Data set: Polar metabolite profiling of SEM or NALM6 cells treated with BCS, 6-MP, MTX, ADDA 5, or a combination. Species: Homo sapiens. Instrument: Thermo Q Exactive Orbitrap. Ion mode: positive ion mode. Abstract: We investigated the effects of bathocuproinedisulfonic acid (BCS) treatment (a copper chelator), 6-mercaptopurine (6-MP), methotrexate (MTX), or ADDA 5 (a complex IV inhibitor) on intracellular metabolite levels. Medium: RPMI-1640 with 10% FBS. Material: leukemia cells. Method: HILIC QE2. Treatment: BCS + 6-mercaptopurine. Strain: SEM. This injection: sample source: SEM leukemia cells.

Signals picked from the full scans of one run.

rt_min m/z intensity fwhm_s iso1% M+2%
0.74 236.150 1.3e5 15 - -
0.77 177.127 1.3e5 24 - -
0.82 99.079 1.0e6 6 - -
0.82 98.047 7.8e5 9 - -
0.84 244.191 3.2e5 9 - -
0.84 172.133 1.5e5 18 - -
0.84 151.087 1.3e5 23 - -
0.87 74.096 5.7e5 12 - -
0.87 100.112 4.8e5 11 - -
0.87 237.196 4.6e5 21 - -
0.87 154.990 3.2e5 26 - -
0.87 444.379 2.3e5 14 - -
0.87 250.130 1.6e5 15 - -
0.87 251.125 1.6e5 30 - -
0.87 240.109 1.5e5 8 - -
0.87 261.109 1.3e5 23 - -
0.92 101.067 1.5e5 41 - -
0.92 327.008 1.3e5 8 - -
0.94 99.079 1.4e6 8 - -
0.94 99.068 6.0e5 9 - -
0.94 86.084 5.4e5 6 - -
0.97 126.093 4.7e5 35 - -
0.97 108.068 1.9e5 12 - -
0.97 147.078 1.3e5 20 - -
0.99 115.050 1.4e6 11 - -
0.99 101.035 1.3e6 9 - -
0.99 76.039 1.2e6 9 - -
0.99 124.123 3.8e5 11 - -
0.99 195.135 2.2e5 59 - -
0.99 203.112 2.2e5 15 - -
0.99 179.112 2.2e5 57 - -
0.99 137.090 1.4e5 53 - -
0.99 163.112 1.3e5 35 - -
1.02 100.087 9.1e5 11 - -
1.02 663.453 3.3e5 17 - -
1.02 174.090 2.1e5 32 - -
1.02 284.294 1.4e5 23 - -
1.04 124.091 1.3e6 24 - -
1.07 170.092 7.3e5 6 - -
1.07 131.082 5.0e5 9 - -
1.07 168.077 5.0e5 6 - -
1.07 100.051 4.6e5 17 - -
1.07 181.072 4.0e5 6 - -
1.07 103.050 3.8e5 9 - -
1.07 186.087 3.5e5 6 - -
1.07 143.082 3.4e5 8 - -
1.07 213.098 3.4e5 9 - -
1.07 171.088 3.3e5 6 - -
1.07 184.108 3.3e5 9 - -
1.07 179.027 3.2e5 8 - -
1.07 145.097 3.1e5 14 - -
1.07 236.114 3.0e5 6 - -
1.07 199.083 2.9e5 11 - -
1.07 207.124 2.9e5 17 - -
1.07 226.130 2.7e5 9 - -
1.07 225.098 2.6e5 9 - -
1.07 212.114 2.6e5 11 - -
1.07 223.119 2.4e5 17 - -
1.07 127.061 2.3e5 18 - -
1.07 263.125 2.1e5 6 - -
1.07 277.140 2.1e5 15 - -
1.07 157.072 2.0e5 27 - -
1.07 157.108 1.9e5 48 - -
1.07 89.035 1.9e5 9 - -
1.07 173.082 1.8e5 20 - -
1.07 185.067 1.8e5 6 - -
1.07 193.043 1.8e5 23 - -
1.07 184.072 1.8e5 15 - -
1.07 114.055 1.7e5 18 - -
1.07 166.061 1.5e5 42 - -
1.07 162.066 1.5e5 39 - -
1.07 91.050 1.5e5 26 - -
1.07 88.051 1.5e5 12 - -
1.07 187.119 1.4e5 33 - -
1.07 198.107 1.4e5 38 - -
1.07 135.055 1.4e5 86 - -
1.12 120.066 4.9e5 11 - -
1.12 244.191 3.3e5 12 - -
1.17 135.080 2.1e5 38 - -
1.19 76.039 1.6e6 8 - -
1.19 119.082 1.4e6 9 - -
1.19 280.136 8.6e5 11 - -
1.19 99.092 8.5e5 6 - -
1.19 420.331 6.2e5 12 26 -
1.19 113.107 5.5e5 11 - -
1.19 460.203 3.8e5 8 - -
1.19 256.263 2.3e5 20 - -
1.19 154.134 2.1e5 50 - -
1.19 461.358 1.8e5 15 - -
1.19 197.140 1.5e5 32 - -
1.22 115.087 1.2e6 6 - -
1.22 124.051 1.2e6 20 - -
1.22 100.087 1.1e6 6 - -
1.22 86.084 7.1e5 8 - -
1.22 98.074 4.5e5 27 - -
1.22 90.055 4.0e5 18 - -
1.22 180.077 2.4e5 12 - -
1.22 259.130 2.1e5 53 - -
1.22 265.141 1.9e5 14 - -
1.22 141.102 1.8e5 36 - -
